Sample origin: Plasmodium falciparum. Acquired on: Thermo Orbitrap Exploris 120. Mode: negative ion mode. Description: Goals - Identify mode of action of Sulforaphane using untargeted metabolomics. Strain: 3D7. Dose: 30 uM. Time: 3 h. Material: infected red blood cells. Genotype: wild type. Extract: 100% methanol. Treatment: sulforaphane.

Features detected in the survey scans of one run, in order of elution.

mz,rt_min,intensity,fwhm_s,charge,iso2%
696.187,9.01,1.5e5,26,1,-
816.259,9.01,9.7e4,9,-,-
507.083,9.01,6.6e4,15,-,-
487.096,9.03,2.8e5,17,1,-
514.304,9.03,8.3e4,11,-,-
971.213,9.04,1.8e5,15,-,-
288.066,9.04,1.6e5,16,-,-
135.541,9.04,6.6e4,7,-,-
153.036,9.06,2.0e5,5,-,-
107.470,9.06,1.5e5,7,-,-
191.020,9.06,1.3e5,24,-,-
483.134,9.06,1.2e5,19,-,-
583.030,9.07,3.6e5,10,1,-
578.331,9.07,1.7e5,20,1,-
96.009,9.07,1.3e5,66,-,-
93.001,9.07,1.1e5,13,-,-
417.163,9.07,9.2e4,14,-,-
283.256,9.07,8.9e4,39,-,-
124.991,9.09,1.5e5,18,-,-
153.532,9.09,8.3e4,15,-,-
761.297,9.10,2.1e5,23,-,-
258.098,9.10,1.6e5,16,-,-
185.155,9.10,8.5e4,6,-,-
228.099,9.10,6.5e4,16,-,-
483.086,9.12,3.6e5,17,-,-
306.067,9.12,2.9e5,14,-,-
483.075,9.12,1.6e5,15,-,-
991.196,9.12,1.0e5,21,-,-
789.328,9.12,6.8e4,21,-,-
577.328,9.13,6.5e5,19,-,-
487.107,9.13,1.6e5,14,-,-
93.020,9.13,7.8e4,37,-,-
210.088,9.13,7.3e4,15,-,-
193.072,9.13,6.8e4,22,-,-
307.075,9.15,3.3e5,17,-,-
215.104,9.15,3.3e5,28,-,-
718.305,9.15,1.4e5,16,1,-
403.556,9.15,1.3e5,12,-,-
306.091,9.15,8.4e4,16,-,-
972.214,9.15,7.3e4,16,-,-
989.199,9.16,3.7e5,21,1,-
609.103,9.16,1.6e5,15,1,-
254.078,9.16,1.1e5,16,-,-
803.496,9.16,9.7e4,21,-,-
483.141,9.16,8.3e4,15,-,-
483.123,9.18,2.8e5,8,-,-
306.086,9.18,2.3e5,13,-,-
808.119,9.18,1.2e5,14,1,-
471.065,9.18,8.8e4,12,-,-
260.089,9.19,1.8e5,15,-,-
790.189,9.19,1.0e5,16,1,-
91.030,9.19,9.8e4,8,-,-
581.082,9.21,2.2e5,27,1,-
344.023,9.21,7.4e4,26,-,-
762.300,9.22,7.6e4,23,-,-
192.083,9.22,7.2e4,10,-,-
328.058,9.24,2.8e5,34,-,-
695.196,9.24,2.3e5,27,-,-
378.134,9.24,1.8e5,14,-,-
514.344,9.24,1.5e5,16,-,-
328.046,9.24,1.1e5,26,-,-
375.142,9.24,8.8e4,12,-,-
344.032,9.24,7.2e4,26,-,-
364.118,9.25,8.1e4,13,-,-
716.175,9.27,1.0e5,11,1,-
514.357,9.27,7.4e4,20,-,-
448.230,9.29,6.0e5,28,1,-
514.299,9.29,1.9e5,25,-,-
356.171,9.29,1.3e5,21,-,-
462.245,9.30,2.0e5,20,1,-
82.278,9.30,1.7e5,15,-,-
225.099,9.33,2.2e5,15,1,-
283.078,9.33,1.4e5,13,-,-
288.156,9.33,1.3e5,20,-,-
273.076,9.33,8.1e4,10,-,-
194.906,9.36,4.2e5,4,-,-
517.333,9.38,1.4e5,29,-,-
206.047,9.39,1.2e5,45,-,-
467.127,9.39,1.1e5,13,-,-
254.067,9.39,9.3e4,17,-,-
167.058,9.39,9.0e4,54,-,-
473.311,9.39,8.3e4,54,-,-
528.738,9.39,7.5e4,15,-,-
244.083,9.39,7.3e4,26,-,-
308.057,9.41,1.0e5,48,-,-
175.072,9.44,1.9e5,16,-,-
627.409,9.44,8.4e4,16,-,-
645.158,9.44,7.0e4,24,-,-
359.157,9.45,1.2e5,17,-,-
128.072,9.47,4.0e5,14,-,-
105.936,9.47,1.6e5,107,-,-
201.124,9.47,1.2e5,13,-,-
245.114,9.48,6.6e5,17,1,-
211.084,9.48,4.2e5,17,1,-
591.343,9.48,3.4e5,58,-,-
745.513,9.48,1.6e5,43,-,-
528.237,9.48,1.4e5,13,-,-
82.616,9.48,1.0e5,49,-,-
251.115,9.48,8.2e4,16,-,-
514.266,9.48,6.9e4,19,-,-
663.426,9.50,8.6e4,41,1,-
261.055,9.50,8.2e4,14,-,-
145.062,9.50,6.8e4,18,-,-
679.504,9.51,1.7e5,63,-,-
504.210,9.51,1.4e5,15,1,-
759.559,9.51,9.7e4,47,-,-
503.352,9.51,8.2e4,38,-,-
390.098,9.51,7.6e4,17,-,-
143.916,9.53,1.6e5,23,-,-
134.895,9.53,1.0e5,7,-,-
915.596,9.53,7.3e4,16,1,-
795.433,9.54,6.7e5,5,1,13
689.428,9.54,3.7e5,15,1,-
224.056,9.54,2.5e5,14,1,-
587.231,9.54,2.5e5,5,-,-
567.271,9.54,2.3e5,5,-,-
668.333,9.54,1.7e5,4,1,-
647.242,9.54,1.7e5,5,-,-
195.906,9.54,1.6e5,7,-,-
485.160,9.54,1.5e5,5,-,-
498.274,9.54,7.2e4,21,-,-
490.306,9.56,3.4e5,46,-,-
631.248,9.56,9.4e4,16,1,-
399.250,9.57,1.8e5,45,-,-
957.695,9.57,7.6e4,50,-,-
190.072,9.57,7.4e4,15,-,-
180.066,9.57,7.4e4,14,-,-
377.142,9.59,1.8e5,53,-,-
858.844,9.59,8.0e4,17,2,-
75.278,9.59,7.4e4,61,-,-
261.138,9.59,7.0e4,51,-,-
713.474,9.61,7.3e5,47,1,31
149.045,9.61,5.3e5,16,1,-
601.382,9.61,9.8e4,15,1,-
717.485,9.62,1.6e5,54,-,-
81.059,9.62,1.6e5,49,-,-
611.403,9.62,1.3e5,56,1,-
426.163,9.62,1.2e5,12,-,-
983.720,9.62,9.4e4,51,1,-
758.556,9.64,4.3e5,49,-,-
969.705,9.64,2.1e5,54,-,-
164.035,9.64,1.6e5,54,-,-
592.347,9.64,1.2e5,44,-,-
205.083,9.65,2.5e5,20,-,-
572.080,9.65,1.5e5,14,1,-
200.056,9.65,1.1e5,15,-,-
168.050,9.65,8.7e4,58,-,-
746.517,9.65,8.3e4,43,-,-
624.337,9.65,7.0e4,53,-,-
732.521,9.65,6.9e4,40,-,-
716.474,9.67,9.5e4,48,-,-
742.425,9.67,8.8e4,18,-,-
677.443,9.67,7.2e4,42,-,-
209.067,9.68,9.5e4,15,-,-
117.929,9.68,7.6e4,15,-,-
150.042,9.68,7.1e4,14,-,-
337.104,9.71,1.2e5,13,-,-
398.130,9.71,9.4e4,16,-,-
105.019,9.73,1.4e5,17,-,-
589.328,9.73,1.1e5,55,-,-
389.168,9.73,1.1e5,17,-,-
718.488,9.73,7.1e4,52,-,-
955.689,9.74,3.4e5,49,1,-
540.126,9.74,9.2e4,12,-,-
93.020,9.74,6.8e4,7,-,-
576.316,9.76,1.5e5,59,-,-
856.549,9.76,1.1e5,21,1,-
771.568,9.76,9.7e4,45,-,-
87.009,9.77,8.0e5,23,-,-
236.077,9.77,5.0e5,15,-,-
630.380,9.77,4.8e5,22,1,-
342.076,9.77,1.7e5,16,-,-
531.255,9.77,9.9e4,55,-,-
501.095,9.77,9.7e4,13,-,-
368.157,9.77,7.9e4,16,-,-
302.136,9.77,7.1e4,14,-,-
547.317,9.79,3.0e5,81,-,-
745.543,9.79,2.0e5,53,-,-
320.092,9.79,1.8e5,13,-,-
511.111,9.79,1.4e5,14,-,-
194.906,9.80,6.2e5,4,-,-
795.433,9.80,4.4e5,4,1,-
587.231,9.80,1.7e5,4,-,-
567.270,9.80,1.6e5,11,-,-
172.958,9.80,1.1e5,54,-,-
259.963,9.80,8.5e4,12,-,-
499.100,9.82,6.0e5,14,1,-
489.312,9.82,1.1e5,46,-,-
563.282,9.82,9.6e4,21,-,-
453.336,9.83,2.1e5,48,-,-
623.333,9.83,2.0e5,59,-,-
970.708,9.83,1.3e5,53,-,-
166.984,9.83,8.9e4,63,-,-
855.545,9.85,2.2e5,22,-,-
444.246,9.85,1.4e5,16,1,-
632.173,9.85,1.2e5,101,-,-
774.481,9.85,7.7e4,91,1,-
253.086,9.86,5.2e5,16,1,-
575.312,9.86,5.0e5,60,-,-
705.423,9.86,1.9e5,16,1,-
697.380,9.86,1.8e5,16,1,-
533.253,9.86,9.4e4,56,-,-
316.115,9.86,9.4e4,14,-,-
305.045,9.88,6.0e5,36,1,-
593.323,9.88,2.3e5,50,-,-
431.153,9.88,8.8e4,17,-,-
93.020,9.91,7.6e4,8,-,-
129.019,9.93,2.0e5,29,-,-
111.020,9.93,2.0e5,16,-,-
122.976,9.97,1.8e5,67,-,-
487.252,10.03,3.6e5,14,1,-
232.094,10.03,1.4e5,20,-,-
421.681,10.03,9.3e4,16,2,-
189.077,10.03,9.0e4,54,-,-
617.356,10.05,2.7e5,34,1,-
229.083,10.05,1.3e5,27,-,-
594.326,10.05,6.8e4,50,-,-
587.366,10.06,6.3e5,16,1,6
844.370,10.06,1.2e5,17,-,-
517.164,10.06,1.2e5,54,-,-
376.136,10.08,5.6e5,14,-,-
633.407,10.09,8.0e4,8,-,-
643.393,10.09,7.0e4,12,-,-
391.154,10.11,5.8e5,12,1,-
329.124,10.11,1.3e5,49,-,-
813.534,10.11,1.0e5,12,1,-
413.136,10.11,6.6e4,12,-,-
202.049,10.12,2.8e5,13,-,-
858.570,10.12,1.4e5,11,1,-
857.561,10.14,1.5e5,13,-,-
383.122,10.14,1.2e5,7,-,-
167.021,10.14,7.7e4,11,-,-
631.393,10.16,6.6e5,14,1,-
288.120,10.16,4.8e5,13,1,-
164.039,10.16,1.0e5,12,-,-
245.114,10.17,9.7e4,14,-,-
390.144,10.17,7.0e4,10,-,-
161.045,10.19,4.8e5,18,-,-
275.088,10.19,3.4e5,15,1,-
630.274,10.19,2.6e5,11,1,-
358.209,10.19,1.5e5,17,-,-
698.399,10.19,1.2e5,12,1,-
290.088,10.20,8.0e5,13,1,-
116.929,10.20,8.0e5,7,-,-
795.433,10.20,4.8e5,6,1,-
278.981,10.20,2.7e5,6,-,-
244.167,10.20,1.8e5,13,-,-
587.231,10.20,1.6e5,5,-,-
647.242,10.20,1.4e5,9,-,-
198.970,10.20,1.2e5,6,-,-
485.159,10.20,1.2e5,5,-,-
195.906,10.20,1.2e5,11,-,-
134.895,10.20,1.1e5,11,-,-
471.144,10.20,7.9e4,7,-,-
261.979,10.20,7.7e4,8,-,-
272.883,10.20,6.9e4,10,-,-
245.078,10.22,6.2e5,12,1,-
180.060,10.22,4.8e5,15,1,-
115.004,10.22,3.3e5,21,-,-
359.119,10.22,2.4e5,10,1,-
470.152,10.22,1.9e5,8,-,-
516.231,10.22,1.1e5,13,-,-
228.051,10.23,5.2e5,16,1,-
459.257,10.23,3.3e5,13,1,-
843.176,10.23,2.4e5,8,1,-
318.076,10.23,1.9e5,11,-,-
367.105,10.23,9.1e4,11,-,-
357.104,10.23,8.3e4,8,-,-
865.159,10.23,8.1e4,8,-,-
73.568,10.25,6.4e5,5,-,-
873.190,10.25,3.8e5,25,-,-
228.099,10.25,2.5e5,14,-,-
273.073,10.25,2.2e5,12,-,-
663.338,10.25,1.3e5,14,1,-
557.143,10.25,7.3e4,12,-,-
283.030,10.25,6.9e4,15,-,-
211.001,10.26,1.9e5,13,-,-
457.248,10.26,1.6e5,14,-,-
568.280,10.26,1.4e5,8,-,-
424.033,10.26,8.9e4,14,-,-
768.649,10.26,8.1e4,19,-,-
368.038,10.26,7.5e4,12,-,-
637.152,10.26,7.5e4,7,-,-
471.263,10.28,1.2e5,12,1,-
582.296,10.28,1.1e5,7,-,-
653.140,10.28,8.9e4,14,-,-
362.120,10.28,7.3e4,11,-,-
693.120,10.28,6.9e4,10,-,-
248.066,10.28,6.5e4,18,-,-
275.054,10.29,2.8e5,12,-,-
526.120,10.29,7.3e4,9,-,-
761.083,10.29,6.8e4,22,-,-
718.059,10.29,6.6e4,22,-,-
140.986,10.31,1.3e5,86,-,-
767.646,10.32,2.3e5,20,2,-
1010.168,10.32,1.4e5,13,-,-
445.981,10.34,9.2e4,10,-,-
798.393,10.34,6.9e4,14,-,-
760.079,10.35,2.1e5,25,-,-
662.065,10.35,1.8e5,16,1,-
835.634,10.35,1.1e5,9,2,-
888.270,10.35,8.8e4,20,-,-
1012.633,10.35,7.5e4,15,1,-
283.256,10.35,6.8e4,39,-,-
1009.165,10.37,3.6e5,13,-,-
874.193,10.37,1.4e5,25,-,-
601.077,10.37,1.1e5,16,2,-
426.022,10.37,7.0e4,16,-,-
73.679,10.38,2.9e5,16,-,-
1005.649,10.38,1.8e5,15,1,-
110.408,10.38,1.6e5,12,-,-
110.463,10.38,1.1e5,12,-,-
1001.354,10.38,1.0e5,19,2,-
933.134,10.38,8.2e4,11,-,-
1015.637,10.38,6.6e4,16,-,-
662.604,10.40,4.6e5,18,-,-
545.196,10.40,8.3e4,14,-,-
662.139,10.41,2.2e5,15,1,-
662.131,10.41,1.8e5,11,1,-
932.633,10.41,1.5e5,11,1,-
558.065,10.41,1.3e5,16,-,-
702.080,10.41,1.0e5,19,1,-
93.020,10.41,7.4e4,8,-,-
662.149,10.41,7.3e4,14,-,-
1004.647,10.43,4.1e5,17,2,-
303.083,10.43,4.0e5,31,-,-
333.094,10.45,6.7e4,13,-,-
143.035,10.46,2.6e5,22,-,-
549.296,10.46,1.2e5,23,1,-
116.929,10.48,5.5e5,4,-,-
1013.135,10.48,7.5e4,15,-,-
969.186,10.49,2.1e5,25,1,-
93.020,10.49,7.2e4,13,-,-
165.041,10.51,7.8e5,20,-,-
195.051,10.51,3.5e5,4,-,-
230.022,10.51,9.5e4,14,-,-
684.085,10.52,5.8e5,24,1,5
898.158,10.52,3.3e5,9,2,-
909.149,10.52,8.6e4,9,2,-
842.166,10.52,7.8e4,27,-,-
911.141,10.52,6.8e4,9,-,-
562.036,10.54,2.0e5,24,1,-
469.064,10.54,6.7e4,13,-,-
373.209,10.57,6.2e5,14,1,-
548.312,10.57,3.8e5,51,1,-
291.083,10.57,3.7e5,19,-,-
224.056,10.57,1.5e5,15,-,-
159.030,10.57,1.4e5,15,-,-
566.604,10.57,1.1e5,8,2,-
802.661,10.57,8.8e4,6,-,-
248.033,10.58,1.6e5,15,-,-
683.435,10.58,1.3e5,11,1,-
611.366,10.58,8.0e4,9,-,-
367.105,10.58,6.9e4,8,-,-
412.032,10.60,7.5e5,12,1,-
134.895,10.60,1.3e5,7,-,-
143.916,10.60,1.1e5,12,-,-
533.106,10.60,1.1e5,14,-,-
682.193,10.60,9.8e4,9,-,-
117.929,10.60,8.4e4,17,-,-
213.017,10.60,7.5e4,12,-,-
400.032,10.60,7.1e4,12,-,-
121.029,10.61,3.5e5,89,-,-
228.099,10.61,1.2e5,14,-,-
555.088,10.61,1.1e5,11,-,-
571.269,10.61,1.1e5,5,-,-
587.231,10.61,8.7e4,8,-,-
330.077,10.61,8.5e4,41,-,-
493.087,10.61,8.2e4,12,-,-
567.270,10.61,7.5e4,9,-,-
430.042,10.63,1.3e5,12,-,-
383.100,10.63,1.1e5,9,-,-
745.514,10.63,7.2e4,13,-,-
715.471,10.64,7.4e4,21,-,-
561.253,10.64,6.8e4,13,-,-
714.478,10.66,9.3e4,15,-,-
90.971,10.66,6.9e4,34,-,-
215.033,10.66,6.7e4,13,-,-
318.096,10.67,5.8e5,11,1,-
171.006,10.67,3.9e5,11,-,-
423.030,10.67,2.6e5,16,-,-
685.069,10.67,1.3e5,9,-,-
195.044,10.67,1.1e5,15,-,-
197.022,10.67,8.4e4,10,-,-
778.190,10.67,8.2e4,14,-,-
96.977,10.67,8.2e4,84,-,-
516.331,10.71,2.4e5,16,-,-
653.185,10.71,1.1e5,8,-,-
369.121,10.72,2.7e5,9,-,-
647.387,10.72,2.2e5,18,1,-
256.095,10.72,1.5e5,10,-,-
448.230,10.72,1.1e5,20,-,-
362.120,10.72,1.1e5,13,-,-
363.023,10.72,1.0e5,12,-,-
172.958,10.72,9.2e4,12,-,-
368.124,10.72,7.5e4,12,-,-
76.970,10.74,2.6e5,103,-,-
795.434,10.74,2.2e5,5,1,-
438.175,10.74,1.7e5,8,-,-
647.242,10.74,1.6e5,9,-,-
